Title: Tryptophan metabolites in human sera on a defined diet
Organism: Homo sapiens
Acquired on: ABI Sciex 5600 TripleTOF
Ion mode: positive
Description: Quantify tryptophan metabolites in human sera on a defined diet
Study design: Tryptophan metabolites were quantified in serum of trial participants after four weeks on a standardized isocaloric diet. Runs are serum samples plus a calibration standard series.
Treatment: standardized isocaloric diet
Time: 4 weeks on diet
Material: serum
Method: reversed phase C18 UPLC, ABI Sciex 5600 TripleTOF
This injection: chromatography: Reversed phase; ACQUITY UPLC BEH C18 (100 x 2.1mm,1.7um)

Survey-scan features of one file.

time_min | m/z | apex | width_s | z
0.16 | 355.113 | 5.0e2 | 11 | -
0.16 | 95.056 | 2.6e2 | 11 | -
0.19 | 246.887 | 1.5e2 | 12 | -
0.19 | 187.077 | 1.2e2 | 16 | -
0.19 | 122.974 | 1.0e2 | 30 | -
0.23 | 193.141 | 7.7e1 | 25 | -
0.23 | 158.096 | 6.4e1 | 25 | -
0.23 | 158.017 | 6.4e1 | 23 | -
0.27 | 245.921 | 3.0e2 | 9 | -
0.27 | 358.239 | 2.4e2 | 14 | -
0.27 | 279.187 | 1.8e2 | 18 | -
0.27 | 145.144 | 1.5e2 | 16 | -
0.27 | 179.122 | 1.5e2 | 14 | -
0.27 | 130.135 | 1.2e2 | 21 | -
0.27 | 147.966 | 9.3e1 | 16 | -
0.31 | 151.126 | 5.1e1 | 30 | -
0.35 | 141.002 | 2.6e2 | 11 | -
0.35 | 367.340 | 1.9e2 | 16 | -
0.35 | 155.194 | 1.5e2 | 18 | -
0.35 | 165.106 | 1.2e2 | 16 | -
0.35 | 241.910 | 9.6e1 | 18 | -
0.35 | 167.049 | 8.3e1 | 16 | -
0.35 | 249.217 | 7.8e1 | 14 | -
0.35 | 155.120 | 6.2e1 | 18 | -
0.35 | 223.189 | 5.6e1 | 21 | -
0.35 | 111.126 | 5.5e1 | 23 | -
0.35 | 116.985 | 5.4e1 | 30 | -
0.35 | 132.015 | 5.0e1 | 18 | -
0.35 | 202.128 | 3.9e1 | 14 | -
0.39 | 142.979 | 9.7e1 | 18 | -
0.39 | 225.980 | 7.1e1 | 18 | -
0.39 | 160.150 | 4.9e1 | 14 | -
0.39 | 243.911 | 4.5e1 | 16 | -
0.39 | 128.117 | 3.7e1 | 18 | -
0.39 | 257.202 | 3.1e1 | 14 | -
0.39 | 53.943 | 2.7e1 | 18 | -
0.39 | 60.084 | 2.3e1 | 18 | -
0.42 | 465.496 | 3.8e2 | 16 | -
0.42 | 104.017 | 1.4e2 | 14 | -
0.42 | 243.993 | 1.2e2 | 16 | -
0.42 | 177.073 | 1.0e2 | 21 | -
0.42 | 136.089 | 9.2e1 | 21 | -
0.46 | 125.107 | 4.9e1 | 25 | -
0.46 | 125.071 | 4.8e1 | 18 | -
0.46 | 84.003 | 4.4e1 | 25 | -
0.46 | 183.096 | 4.2e1 | 18 | -
0.46 | 125.977 | 3.5e1 | 18 | -
0.46 | 70.996 | 2.4e1 | 23 | -
0.50 | 354.361 | 3.7e2 | 11 | -
0.50 | 391.330 | 3.4e2 | 23 | 1
0.50 | 355.111 | 2.4e2 | 16 | -
0.50 | 369.360 | 1.9e2 | 16 | -
0.50 | 279.123 | 1.7e2 | 23 | -
0.50 | 249.212 | 1.6e2 | 18 | -
0.50 | 171.015 | 1.5e2 | 9 | -
0.50 | 127.161 | 1.4e2 | 9 | -
0.50 | 163.127 | 1.4e2 | 14 | -
0.50 | 229.166 | 1.3e2 | 28 | -
0.50 | 183.119 | 1.3e2 | 14 | -
0.50 | 297.290 | 1.3e2 | 9 | -
0.50 | 111.973 | 1.2e2 | 9 | -
0.50 | 90.513 | 1.1e2 | 9 | -
0.50 | 175.132 | 9.2e1 | 9 | -
0.50 | 117.969 | 9.2e1 | 16 | -
0.50 | 154.981 | 8.6e1 | 18 | -
0.50 | 102.022 | 8.6e1 | 18 | -
0.50 | 178.107 | 8.3e1 | 18 | -
0.50 | 157.112 | 7.8e1 | 23 | -
0.50 | 206.105 | 6.7e1 | 16 | -
0.50 | 130.020 | 6.2e1 | 25 | -
0.50 | 138.000 | 5.9e1 | 14 | -
0.50 | 84.087 | 5.7e1 | 25 | -
0.50 | 290.892 | 5.3e1 | 23 | -
0.50 | 105.079 | 4.8e1 | 37 | -
0.50 | 121.113 | 4.7e1 | 18 | -
0.50 | 174.095 | 4.1e1 | 23 | -
0.54 | 152.083 | 7.3e1 | 25 | -
0.54 | 160.113 | 5.5e1 | 14 | -
0.54 | 114.066 | 4.9e1 | 14 | -
0.54 | 153.068 | 4.8e1 | 30 | -
0.54 | 83.947 | 4.3e1 | 23 | -
0.58 | 253.209 | 1.6e2 | 14 | -
0.58 | 223.086 | 1.3e2 | 16 | -
0.58 | 123.055 | 1.2e2 | 11 | -
0.58 | 196.907 | 5.3e1 | 18 | -
0.62 | 145.047 | 5.5e2 | 14 | -
0.62 | 67.026 | 3.0e2 | 9 | -
0.62 | 172.113 | 5.6e1 | 23 | -
0.62 | 131.129 | 3.2e1 | 14 | -
0.65 | 111.019 | 3.7e2 | 11 | -
0.65 | 112.016 | 3.2e2 | 11 | -
0.69 | 116.080 | 5.3e2 | 16 | -
0.69 | 169.111 | 5.1e2 | 21 | -
0.69 | 140.081 | 2.0e2 | 14 | -
0.69 | 239.114 | 1.2e2 | 21 | -
0.69 | 129.113 | 1.1e2 | 16 | -
0.69 | 217.128 | 1.0e2 | 18 | -
0.73 | 476.963 | 5.7e2 | 12 | -
0.73 | 110.080 | 4.5e2 | 21 | -
0.73 | 189.178 | 3.2e2 | 16 | -
0.73 | 477.966 | 3.1e2 | 7 | -
0.73 | 393.129 | 3.0e2 | 14 | -
0.73 | 207.072 | 2.3e2 | 14 | -
0.73 | 341.972 | 1.8e2 | 7 | -
0.73 | 171.112 | 1.7e2 | 7 | -
0.73 | 268.057 | 1.5e2 | 12 | -
0.73 | 205.176 | 9.6e1 | 7 | -
0.77 | 335.163 | 5.8e2 | 21 | 1
0.77 | 336.053 | 5.6e2 | 16 | 1
0.77 | 226.263 | 4.6e2 | 14 | -
0.77 | 299.235 | 4.5e2 | 14 | -
0.77 | 178.077 | 4.4e2 | 21 | 1
0.77 | 449.065 | 2.9e2 | 16 | -
0.77 | 287.102 | 2.1e2 | 14 | -
0.77 | 179.107 | 2.1e2 | 16 | -
0.77 | 356.950 | 1.4e2 | 12 | -
0.77 | 185.060 | 1.3e2 | 16 | -
0.77 | 389.324 | 1.1e2 | 12 | -
0.77 | 182.099 | 5.4e1 | 18 | -
0.81 | 472.045 | 4.2e2 | 14 | -
0.81 | 395.085 | 3.4e2 | 14 | 1
0.81 | 423.095 | 2.7e2 | 14 | -
0.81 | 235.082 | 2.4e2 | 14 | -
0.81 | 259.093 | 2.3e2 | 14 | -
0.81 | 214.078 | 2.1e2 | 18 | -
0.81 | 176.953 | 1.9e2 | 12 | -
0.81 | 421.321 | 1.9e2 | 9 | -
0.81 | 239.188 | 1.8e2 | 16 | -
0.81 | 108.958 | 1.7e2 | 12 | -
0.81 | 492.942 | 1.6e2 | 14 | -
0.81 | 351.140 | 1.6e2 | 14 | -
0.81 | 122.935 | 1.4e2 | 12 | -
0.81 | 190.932 | 1.2e2 | 9 | -
0.81 | 233.123 | 1.1e2 | 16 | -
0.81 | 312.950 | 7.1e1 | 9 | -
0.85 | 160.983 | 2.4e2 | 14 | -
0.85 | 381.067 | 1.2e2 | 14 | -
0.85 | 304.296 | 3.6e1 | 12 | -
0.88 | 413.314 | 4.6e2 | 16 | -
0.92 | 245.075 | 1.8e2 | 11 | -
1.00 | 138.066 | 5.8e2 | 11 | -
1.00 | 85.035 | 5.7e2 | 11 | -
1.00 | 198.109 | 4.2e2 | 9 | -
1.04 | 145.063 | 5.0e2 | 11 | -
1.04 | 53.016 | 3.2e2 | 9 | -
1.04 | 160.112 | 1.3e2 | 7 | -
1.08 | 127.050 | 5.8e2 | 11 | -
1.08 | 219.070 | 5.3e2 | 9 | -
1.08 | 99.051 | 2.6e2 | 9 | -
1.08 | 305.117 | 2.4e2 | 7 | -
1.08 | 215.160 | 2.1e2 | 9 | -
1.08 | 136.073 | 1.7e2 | 9 | -
1.08 | 220.136 | 1.2e2 | 23 | -
1.08 | 177.069 | 8.2e1 | 25 | -
1.11 | 60.048 | 6.0e2 | 12 | -
1.11 | 158.133 | 2.9e2 | 7 | -
1.11 | 232.069 | 2.8e2 | 14 | -
1.11 | 130.978 | 2.4e2 | 16 | -
1.11 | 142.099 | 1.7e2 | 7 | -
1.11 | 55.009 | 5.6e1 | 21 | -
1.15 | 106.057 | 2.3e2 | 16 | -
1.15 | 166.069 | 1.9e2 | 14 | -
1.15 | 128.081 | 1.6e2 | 34 | -
1.15 | 153.071 | 1.0e2 | 23 | -
1.15 | 172.150 | 5.8e1 | 21 | -
1.19 | 78.783 | 5.7e2 | 7 | -
1.19 | 159.042 | 1.3e2 | 16 | -
1.19 | 101.011 | 1.3e2 | 7 | -
1.19 | 204.145 | 4.9e1 | 16 | -
1.23 | 135.055 | 4.1e2 | 14 | -
1.23 | 186.077 | 4.0e2 | 30 | -
1.23 | 113.044 | 3.8e2 | 11 | -
1.23 | 341.131 | 2.5e2 | 11 | -
1.23 | 163.124 | 1.9e2 | 12 | -
1.23 | 98.103 | 1.4e2 | 18 | -
1.23 | 131.043 | 1.2e2 | 11 | -
1.23 | 109.075 | 1.1e2 | 9 | -
1.27 | 176.082 | 2.8e2 | 9 | -
1.27 | 220.205 | 2.5e2 | 16 | -
1.27 | 260.109 | 2.4e2 | 11 | -
1.27 | 175.010 | 2.0e2 | 7 | -
1.27 | 131.704 | 1.3e2 | 11 | -
1.27 | 279.123 | 1.2e2 | 23 | -
1.27 | 101.069 | 1.1e2 | 23 | -
1.27 | 257.275 | 1.1e2 | 11 | -
1.27 | 112.085 | 9.8e1 | 21 | -
1.27 | 200.092 | 6.6e1 | 21 | -
1.27 | 113.141 | 4.4e1 | 28 | -
1.31 | 199.190 | 3.8e1 | 14 | -
1.34 | 215.040 | 3.3e2 | 7 | -
1.34 | 369.392 | 2.0e2 | 9 | -
1.34 | 55.012 | 1.7e2 | 41 | -
1.34 | 129.029 | 1.4e2 | 7 | -
1.34 | 256.994 | 1.4e2 | 14 | -
1.34 | 143.046 | 1.3e2 | 7 | -
1.34 | 313.181 | 9.9e1 | 16 | -
1.38 | 84.051 | 5.3e2 | 11 | -
1.38 | 391.331 | 1.8e2 | 9 | -
1.38 | 243.109 | 8.2e1 | 11 | -
1.38 | 143.120 | 6.7e1 | 16 | -
1.38 | 156.080 | 6.5e1 | 9 | -
1.38 | 150.090 | 6.3e1 | 9 | -
1.38 | 249.216 | 6.0e1 | 23 | -
1.38 | 156.117 | 5.6e1 | 14 | -
1.38 | 226.286 | 4.0e1 | 23 | -
1.38 | 111.088 | 3.9e1 | 14 | -
1.38 | 212.113 | 3.7e1 | 21 | -
1.38 | 123.128 | 3.5e1 | 14 | -
1.42 | 146.095 | 4.8e1 | 25 | -
1.42 | 121.040 | 4.4e1 | 21 | -
1.46 | 231.107 | 1.1e2 | 14 | -
1.50 | 181.070 | 1.4e2 | 9 | -
1.50 | 114.065 | 1.0e2 | 23 | -
1.50 | 195.138 | 5.7e1 | 39 | -
1.50 | 125.107 | 3.8e1 | 18 | -
1.50 | 174.092 | 3.5e1 | 16 | -
1.50 | 72.049 | 2.4e1 | 14 | -
1.54 | 284.130 | 2.1e2 | 7 | -
1.54 | 351.342 | 1.3e2 | 16 | -
1.54 | 116.081 | 1.0e2 | 16 | -
1.54 | 131.129 | 5.0e1 | 34 | -
1.54 | 146.071 | 4.8e1 | 25 | -
1.54 | 101.031 | 4.4e1 | 18 | -
1.54 | 270.123 | 3.9e1 | 16 | -
1.54 | 235.234 | 3.6e1 | 25 | -
1.57 | 100.048 | 3.6e1 | 30 | -
1.69 | 269.117 | 2.6e2 | 9 | -
1.69 | 136.052 | 1.9e2 | 11 | -
1.69 | 215.038 | 1.9e2 | 41 | -
1.69 | 138.060 | 1.7e2 | 14 | -
1.69 | 87.050 | 1.6e2 | 21 | -
1.69 | 206.140 | 1.1e2 | 14 | -
1.69 | 111.053 | 8.7e1 | 55 | -
1.69 | 211.162 | 8.2e1 | 21 | -
1.69 | 81.075 | 7.7e1 | 23 | -
1.69 | 158.096 | 6.4e1 | 32 | -
1.69 | 162.090 | 4.0e1 | 11 | -
1.69 | 143.132 | 3.0e1 | 21 | -
1.69 | 83.092 | 1.7e1 | 14 | -
1.73 | 154.063 | 1.1e2 | 14 | -
1.73 | 188.112 | 3.8e1 | 14 | -
1.73 | 97.109 | 3.8e1 | 21 | -
1.73 | 159.128 | 3.4e1 | 23 | -
1.73 | 116.118 | 2.9e1 | 14 | -
1.73 | 71.054 | 2.7e1 | 18 | -
1.77 | 279.191 | 1.1e2 | 25 | -
1.77 | 262.040 | 1.0e2 | 14 | -
1.77 | 279.123 | 1.0e2 | 14 | -
1.77 | 147.128 | 1.0e2 | 28 | -
1.77 | 112.085 | 9.8e1 | 39 | -
1.77 | 90.061 | 9.1e1 | 18 | -
1.77 | 157.111 | 8.3e1 | 14 | -
1.77 | 179.129 | 7.2e1 | 14 | -
1.77 | 151.123 | 5.4e1 | 37 | -
1.77 | 278.253 | 5.3e1 | 32 | -
1.77 | 174.167 | 4.6e1 | 16 | -
1.77 | 81.039 | 3.9e1 | 41 | -
1.80 | 155.096 | 2.8e2 | 18 | -
1.80 | 355.112 | 1.1e2 | 18 | -
1.80 | 270.309 | 7.0e1 | 34 | -
1.80 | 282.310 | 6.2e1 | 34 | -
1.80 | 75.049 | 5.8e1 | 25 | -
1.80 | 83.056 | 5.4e1 | 18 | -
1.80 | 167.126 | 5.4e1 | 23 | -
1.80 | 185.110 | 5.3e1 | 25 | -
1.80 | 134.081 | 5.2e1 | 14 | -
1.88 | 55.013 | 1.5e2 | 12 | -
1.88 | 100.084 | 1.4e2 | 53 | -
1.88 | 85.035 | 1.2e2 | 28 | -
1.88 | 163.090 | 5.8e1 | 23 | -
1.88 | 69.038 | 4.2e1 | 46 | -
1.88 | 165.108 | 4.1e1 | 28 | -
1.88 | 137.108 | 3.4e1 | 23 | -
1.88 | 79.059 | 2.7e1 | 23 | -
1.88 | 145.142 | 2.7e1 | 21 | -
1.92 | 148.946 | 3.6e2 | 28 | -
1.92 | 174.128 | 2.4e2 | 18 | 1
1.92 | 236.956 | 1.1e2 | 14 | -
1.92 | 131.046 | 7.9e1 | 21 | -
1.92 | 97.036 | 6.8e1 | 51 | -
1.92 | 69.014 | 5.7e1 | 21 | -
1.96 | 271.122 | 1.2e2 | 21 | -
1.96 | 163.127 | 5.5e1 | 78 | -
1.96 | 70.069 | 3.4e1 | 48 | -
2.00 | 367.191 | 3.1e2 | 9 | -
2.00 | 133.941 | 2.5e2 | 30 | -
2.00 | 131.941 | 2.5e2 | 39 | -
2.00 | 150.943 | 1.9e2 | 21 | -
2.00 | 217.130 | 1.5e2 | 41 | -
2.00 | 235.195 | 1.2e2 | 14 | -
2.00 | 111.126 | 1.1e2 | 21 | -
2.00 | 234.118 | 9.5e1 | 9 | -
2.00 | 183.120 | 8.8e1 | 18 | -
2.00 | 373.139 | 7.9e1 | 25 | -
2.00 | 297.117 | 7.8e1 | 37 | -
2.00 | 148.109 | 7.5e1 | 21 | -
2.00 | 126.102 | 7.3e1 | 21 | -
2.00 | 113.143 | 7.2e1 | 23 | -
2.00 | 121.111 | 6.8e1 | 30 | -
2.00 | 166.067 | 6.7e1 | 14 | -
2.00 | 137.145 | 6.5e1 | 21 | -
2.00 | 125.997 | 5.4e1 | 28 | -
2.00 | 108.923 | 4.7e1 | 14 | -
2.00 | 180.083 | 4.3e1 | 23 | -
2.03 | 162.073 | 3.4e2 | 9 | -
2.03 | 135.938 | 1.5e2 | 37 | -
2.03 | 145.044 | 1.4e2 | 9 | -
2.03 | 107.915 | 1.0e2 | 25 | -
2.03 | 108.053 | 6.0e1 | 32 | -
2.03 | 283.857 | 5.4e1 | 11 | -
2.03 | 125.106 | 5.2e1 | 18 | -
2.03 | 74.936 | 3.7e1 | 14 | -
2.07 | 208.964 | 2.1e2 | 21 | -
2.07 | 94.072 | 1.9e2 | 14 | -
2.07 | 200.976 | 1.2e2 | 23 | -
2.07 | 141.082 | 9.7e1 | 64 | -
2.07 | 229.167 | 9.6e1 | 11 | -
2.07 | 159.977 | 9.2e1 | 14 | -
2.07 | 117.066 | 7.8e1 | 32 | -
2.07 | 175.056 | 6.0e1 | 21 | -
2.07 | 122.070 | 5.0e1 | 9 | -
2.07 | 172.974 | 4.8e1 | 11 | -
2.11 | 55.012 | 2.0e2 | 18 | -
2.11 | 201.976 | 9.7e1 | 25 | -
2.15 | 145.063 | 2.4e2 | 14 | -
2.15 | 335.164 | 2.0e2 | 16 | -
2.15 | 221.177 | 1.7e2 | 14 | -
2.15 | 351.347 | 1.7e2 | 23 | -
2.15 | 223.087 | 1.5e2 | 25 | -
2.15 | 239.113 | 1.5e2 | 9 | -
2.15 | 182.981 | 1.4e2 | 14 | -
2.15 | 127.160 | 1.4e2 | 14 | -
2.15 | 184.118 | 1.2e2 | 34 | -
2.15 | 154.101 | 1.0e2 | 25 | -
2.15 | 153.105 | 1.0e2 | 12 | -
2.15 | 113.042 | 1.0e2 | 21 | -
2.15 | 161.112 | 9.4e1 | 14 | -
2.15 | 107.095 | 9.3e1 | 32 | -
2.15 | 95.093 | 8.4e1 | 44 | -
2.15 | 182.097 | 8.3e1 | 16 | -
2.15 | 101.032 | 8.2e1 | 9 | -
2.15 | 111.090 | 7.4e1 | 32 | -
2.15 | 364.106 | 7.1e1 | 23 | -
2.15 | 255.259 | 6.5e1 | 12 | -
2.15 | 102.063 | 5.8e1 | 37 | -
2.15 | 133.040 | 5.7e1 | 32 | -
2.15 | 104.079 | 4.8e1 | 53 | -
2.15 | 115.047 | 3.5e1 | 48 | -
2.19 | 192.053 | 5.9e2 | 23 | -
2.19 | 353.358 | 5.4e2 | 14 | -
2.19 | 140.106 | 3.8e2 | 39 | 1
2.19 | 146.041 | 3.4e2 | 30 | -
2.19 | 155.017 | 2.9e2 | 16 | -
2.19 | 173.095 | 2.9e2 | 18 | -
2.19 | 149.037 | 2.7e2 | 18 | -
2.19 | 157.980 | 2.2e2 | 16 | -
2.19 | 59.052 | 2.2e2 | 41 | -
2.19 | 153.002 | 2.2e2 | 11 | -
2.19 | 175.994 | 2.0e2 | 11 | -
2.19 | 341.131 | 1.4e2 | 34 | -
2.19 | 141.177 | 1.1e2 | 55 | -
2.19 | 214.036 | 1.1e2 | 18 | -
2.19 | 253.983 | 9.5e1 | 9 | -
2.19 | 111.971 | 8.7e1 | 14 | -
2.19 | 113.141 | 8.5e1 | 11 | -
2.19 | 202.127 | 6.3e1 | 57 | -
2.19 | 150.034 | 5.3e1 | 25 | -
2.19 | 56.015 | 3.5e1 | 57 | -
2.23 | 141.972 | 5.9e2 | 11 | -
2.23 | 465.501 | 5.3e2 | 16 | -
2.23 | 203.993 | 5.2e2 | 14 | -
2.23 | 384.347 | 4.7e2 | 11 | -
2.23 | 118.096 | 4.5e2 | 30 | -
2.23 | 203.072 | 4.5e2 | 11 | -
2.23 | 136.074 | 4.4e2 | 14 | -
2.23 | 277.248 | 4.2e2 | 9 | -
2.23 | 115.975 | 4.1e2 | 11 | -
2.23 | 113.973 | 4.0e2 | 21 | -
2.23 | 159.980 | 4.0e2 | 11 | -
2.23 | 369.356 | 3.8e2 | 16 | -
2.23 | 241.279 | 3.7e2 | 11 | -
2.23 | 97.975 | 3.7e2 | 85 | -
2.23 | 231.202 | 3.6e2 | 16 | -
2.23 | 189.026 | 3.5e2 | 11 | -
2.23 | 297.289 | 3.4e2 | 16 | -
2.23 | 205.108 | 3.2e2 | 14 | -
2.23 | 98.992 | 3.1e2 | 30 | -
2.23 | 123.065 | 3.1e2 | 32 | -
2.23 | 391.328 | 3.0e2 | 9 | -
2.23 | 149.105 | 2.9e2 | 21 | -
2.23 | 100.965 | 2.9e2 | 11 | -
2.23 | 128.963 | 2.9e2 | 14 | -
2.23 | 385.351 | 2.8e2 | 21 | -
2.23 | 155.195 | 2.7e2 | 9 | -
2.23 | 127.050 | 2.7e2 | 39 | -
2.23 | 145.968 | 2.6e2 | 9 | -
2.23 | 117.970 | 2.6e2 | 9 | -
2.23 | 313.178 | 2.6e2 | 14 | -
2.23 | 118.133 | 2.5e2 | 11 | -
2.23 | 247.989 | 2.5e2 | 11 | -
